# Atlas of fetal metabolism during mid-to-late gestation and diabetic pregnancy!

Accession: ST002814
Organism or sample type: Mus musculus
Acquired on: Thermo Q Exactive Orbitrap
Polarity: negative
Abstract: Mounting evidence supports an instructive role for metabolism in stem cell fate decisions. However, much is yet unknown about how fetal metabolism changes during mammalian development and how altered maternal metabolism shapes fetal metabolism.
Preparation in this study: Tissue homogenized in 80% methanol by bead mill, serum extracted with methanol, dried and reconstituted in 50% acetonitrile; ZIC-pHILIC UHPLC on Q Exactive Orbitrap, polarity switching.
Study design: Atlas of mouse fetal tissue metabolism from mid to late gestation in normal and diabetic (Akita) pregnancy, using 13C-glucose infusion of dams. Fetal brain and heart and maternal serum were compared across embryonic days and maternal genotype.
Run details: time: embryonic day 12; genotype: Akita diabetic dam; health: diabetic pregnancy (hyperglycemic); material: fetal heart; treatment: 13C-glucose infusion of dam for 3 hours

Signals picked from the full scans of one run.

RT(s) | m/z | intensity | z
1369 | 409.1662 | 1.4e4 | -
1369 | 316.8822 | 1.4e4 | -
1369 | 411.9580 | 1.3e4 | -
1369 | 281.1604 | 1.1e4 | -
1372 | 235.1210 | 2.0e5 | 1
1372 | 116.9273 | 1.7e5 | -
1372 | 314.8860 | 1.2e5 | -
1372 | 292.1918 | 1.0e5 | 1
1372 | 339.1995 | 9.7e4 | 1
1372 | 312.0110 | 6.4e4 | -
1372 | 221.1542 | 5.7e4 | -
1372 | 291.2000 | 4.1e4 | -
1372 | 305.2156 | 3.0e4 | -
1372 | 207.1384 | 2.3e4 | -
1372 | 288.2544 | 2.0e4 | -
1372 | 315.8852 | 1.9e4 | -
1372 | 395.1505 | 1.6e4 | -
1372 | 525.9729 | 1.5e4 | -
1372 | 274.1813 | 1.4e4 | -
1372 | 286.0129 | 1.2e4 | -
1372 | 350.8694 | 1.1e4 | -
1375 | 297.1528 | 2.1e5 | 1
1375 | 328.9248 | 2.0e5 | 1
1375 | 406.9020 | 1.2e5 | 1
1375 | 207.0114 | 6.1e4 | -
1375 | 276.1966 | 4.9e4 | -
1375 | 332.8961 | 4.8e4 | -
1375 | 392.8632 | 4.7e4 | -
1375 | 277.1842 | 4.4e4 | -
1375 | 414.8449 | 4.1e4 | 1
1375 | 253.1444 | 3.5e4 | -
1375 | 377.9825 | 3.1e4 | -
1375 | 235.1333 | 2.6e4 | -
1375 | 308.0574 | 1.8e4 | -
1375 | 312.9142 | 1.7e4 | -
1375 | 156.9540 | 1.6e4 | -
1375 | 498.8286 | 1.5e4 | -
1375 | 361.2598 | 1.5e4 | -
1375 | 485.1332 | 1.5e4 | -
1375 | 234.1496 | 1.4e4 | -
